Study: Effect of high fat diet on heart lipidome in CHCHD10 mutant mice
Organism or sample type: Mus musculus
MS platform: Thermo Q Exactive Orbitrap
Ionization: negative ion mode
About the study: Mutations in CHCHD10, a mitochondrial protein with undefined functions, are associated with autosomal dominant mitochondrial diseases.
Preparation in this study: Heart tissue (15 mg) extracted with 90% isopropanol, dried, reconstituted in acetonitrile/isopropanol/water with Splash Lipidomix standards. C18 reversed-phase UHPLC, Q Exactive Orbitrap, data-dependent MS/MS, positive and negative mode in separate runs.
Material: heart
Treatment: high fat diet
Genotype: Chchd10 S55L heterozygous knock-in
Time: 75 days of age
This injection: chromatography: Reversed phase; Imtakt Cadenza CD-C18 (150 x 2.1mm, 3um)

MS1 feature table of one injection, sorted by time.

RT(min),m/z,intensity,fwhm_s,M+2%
1.84,1266.9869,5.6e4,110,-
1.84,728.1531,5.5e4,7,-
1.84,312.1727,5.4e4,39,-
1.86,337.0780,5.0e5,5,-
1.86,259.0226,4.7e5,15,-
1.86,300.0398,4.7e5,7,-
1.86,324.0942,4.6e5,5,-
1.86,330.0469,4.6e5,7,-
1.86,299.0379,3.0e5,5,-
1.86,325.1076,2.9e5,8,-
1.86,323.0289,2.6e5,7,-
1.86,308.0990,2.5e5,5,-
1.86,253.0502,2.4e5,5,-
1.86,300.0493,1.8e5,9,-
1.86,302.0554,1.8e5,5,-
1.86,254.0343,1.8e5,6,-
1.86,236.0236,1.6e5,5,-
1.86,611.1455,1.4e5,33,-
1.86,289.0333,1.2e5,7,-
1.86,230.1511,1.1e5,7,-
1.86,272.0541,1.0e5,6,-
1.86,582.1915,9.8e4,5,-
1.86,293.1764,9.7e4,104,-
1.86,274.1776,8.4e4,13,-
1.86,711.2209,8.1e4,5,-
1.86,503.1622,7.2e4,6,-
1.86,233.1550,6.5e4,107,-
1.86,327.0103,4.9e4,6,-
1.88,229.0119,5.9e5,20,-
1.88,549.1677,2.3e5,6,-
1.88,225.0995,2.2e5,6,-
1.88,308.0725,2.1e5,17,-
1.88,340.9888,1.7e5,12,-
1.88,437.0099,1.2e5,7,-
1.88,322.0449,1.1e5,7,-
1.88,644.0313,9.1e4,6,-
1.88,357.2148,8.0e4,5,-
1.88,211.0014,5.8e4,5,-
1.90,242.0799,4.6e5,10,-
1.90,302.1013,4.3e5,7,-
1.90,452.9838,3.2e5,7,-
1.90,258.0622,2.7e5,6,-
1.90,414.0437,2.5e5,7,-
1.90,429.1266,1.9e5,9,-
1.90,430.0179,1.7e5,8,-
1.90,296.9995,1.1e5,4,-
1.90,307.1149,6.7e4,6,-
1.92,280.9086,3.0e5,5,-
1.92,264.9347,2.3e5,5,-
1.92,442.9549,1.8e5,5,-
1.92,349.9986,1.6e5,5,-
1.92,364.8701,1.6e5,5,-
1.92,206.1035,1.5e5,10,-
1.92,458.9288,1.1e5,6,-
1.92,378.0974,9.8e4,10,-
1.92,320.0521,9.1e4,10,-
1.92,341.1093,8.6e4,5,-
1.92,539.1390,5.1e4,4,-
1.92,382.1008,5.1e4,5,-
1.94,265.0479,5.7e5,3,-
1.94,377.0859,4.7e5,7,-
1.94,251.0321,3.0e5,5,-
1.94,313.1134,2.9e5,5,-
1.94,272.0889,2.8e5,20,-
1.94,251.9894,2.6e5,7,-
1.94,383.1147,2.6e5,10,-
1.94,218.9945,2.5e5,6,-
1.94,365.9728,2.4e5,6,-
1.94,399.0999,2.4e5,7,-
1.94,443.8794,2.2e5,5,-
1.94,349.8888,2.2e5,6,-
1.94,214.0487,2.2e5,10,-
1.94,343.9439,2.2e5,6,-
1.94,267.9634,2.2e5,7,-
1.94,282.0113,1.9e5,6,-
1.94,241.9606,1.8e5,6,-
1.94,427.9052,1.7e5,7,-
1.94,379.0828,1.7e5,5,-
1.94,219.9786,1.5e5,8,-
1.94,401.9914,1.5e5,5,-
1.94,387.1148,1.5e5,8,-
1.94,336.0261,1.4e5,9,-
1.94,284.0415,1.4e5,6,-
1.94,417.8767,1.4e5,6,-
1.94,205.9920,1.4e5,5,-
1.94,257.9346,1.4e5,9,-
1.94,414.9602,1.2e5,7,-
1.94,310.0300,1.1e5,9,-
1.94,299.0969,1.1e5,8,-
1.94,531.9933,1.1e5,5,-
1.94,314.0968,1.0e5,8,-
1.94,250.0207,9.7e4,7,-
1.94,230.0073,9.6e4,8,-
1.94,266.0373,9.6e4,7,-
1.94,410.9875,9.5e4,7,-
1.94,220.0286,9.4e4,12,-
1.94,332.9566,8.8e4,9,-
1.94,233.0779,8.1e4,8,-
1.94,449.9344,8.0e4,7,-
1.96,298.1138,6.4e5,8,-
1.96,344.9367,5.5e5,6,-
1.96,360.9107,5.2e5,7,-
1.96,323.0887,5.2e5,7,-
1.96,283.1138,5.2e5,8,-
1.96,491.9333,5.1e5,6,-
1.96,229.0233,4.7e5,8,-
1.96,513.9619,4.5e5,5,-
1.96,314.0877,4.4e5,7,-
1.96,494.0368,4.2e5,8,-
1.96,203.9948,4.2e5,6,-
1.96,325.1255,4.1e5,6,-
1.96,466.1236,3.9e5,8,-
1.96,366.9654,3.8e5,6,-
1.96,279.0272,3.5e5,9,-
1.96,352.1221,3.5e5,6,-
1.96,428.8980,3.5e5,5,-
1.96,222.0984,3.4e5,7,-
1.96,359.9179,3.3e5,7,-
1.96,281.0216,3.2e5,6,-
1.96,350.9916,3.2e5,7,-
1.96,460.9556,2.7e5,5,-
1.96,509.0265,2.7e5,6,-
1.96,420.9057,2.6e5,3,-
1.96,267.0062,2.5e5,7,-
1.96,429.0079,2.4e5,5,-
1.96,375.8916,2.4e5,5,-
1.96,434.9530,2.3e5,5,-
1.96,497.9886,2.2e5,6,-
1.96,368.9627,2.2e5,5,-
1.96,506.9145,2.2e5,5,-
1.96,381.1101,2.2e5,6,-
1.96,434.8428,2.1e5,6,-
1.96,422.9534,2.1e5,5,-
1.96,522.8882,2.1e5,6,-
1.96,450.9269,2.0e5,5,-
1.96,284.0988,2.0e5,6,-
1.96,294.0171,1.9e5,7,-
1.96,489.9998,1.8e5,5,-
1.96,353.0269,1.8e5,5,-
1.96,420.8665,1.8e5,5,-
1.96,265.9951,1.8e5,9,-
1.96,352.9886,1.8e5,7,-
1.96,337.0533,1.7e5,7,-
1.96,376.0085,1.6e5,9,-
1.96,512.9690,1.5e5,7,-
1.96,528.9432,1.5e5,7,-
1.96,493.0526,1.5e5,8,-
1.96,370.9403,1.4e5,6,-
1.96,530.0458,1.4e5,7,-
1.96,587.0281,1.4e5,7,-
1.96,368.0269,1.3e5,5,-
1.96,376.0204,9.0e4,7,-
1.98,419.0212,6.6e5,8,-
1.98,259.9823,6.1e5,6,-
1.98,259.9402,6.1e5,10,-
1.98,304.0707,6.0e5,6,-
1.98,258.0750,5.9e5,8,-
1.98,523.8813,5.5e5,6,-
1.98,509.9044,5.3e5,5,-
1.98,469.0471,5.2e5,7,-
1.98,252.0548,5.0e5,8,-
1.98,411.9927,4.9e5,5,-
1.98,243.9662,4.8e5,8,-
1.98,598.9429,4.8e5,6,-
1.98,614.9169,4.7e5,6,-
1.98,565.0446,4.7e5,5,-
1.98,413.1429,4.6e5,6,-
1.98,452.1383,4.5e5,6,-
1.98,503.9768,4.4e5,6,-
1.98,295.0007,4.4e5,8,-
1.98,217.0298,4.3e5,7,-
1.98,569.9079,4.2e5,6,-
1.98,343.0034,4.2e5,7,-
1.98,517.9370,4.2e5,5,-
1.98,438.9271,4.1e5,7,-
1.98,471.9873,3.8e5,6,-
1.98,525.8788,3.7e5,5,-
1.98,361.0205,3.7e5,7,-
1.98,523.9909,3.6e5,6,-
1.98,471.0703,3.6e5,9,-
1.98,603.0010,3.5e5,6,-
1.98,354.9657,3.5e5,8,-
1.98,455.0291,3.5e5,5,-
1.98,345.0973,3.5e5,5,-
1.98,444.9818,3.4e5,7,-
1.98,560.9855,3.4e5,6,-
1.98,410.1273,3.4e5,7,-
1.98,493.9682,3.4e5,5,-
1.98,670.8793,3.3e5,5,-
1.98,435.9711,3.3e5,6,-
1.98,315.0247,3.2e5,6,-
1.98,699.9782,3.2e5,5,-
1.98,581.0181,3.2e5,7,-
1.98,424.0558,3.2e5,6,-
1.98,362.9078,3.2e5,5,-
1.98,491.0293,3.1e5,9,-
1.98,504.0870,3.1e5,6,-
1.98,346.9335,3.1e5,5,-
1.98,286.0605,3.0e5,9,-
1.98,529.9355,3.0e5,5,-
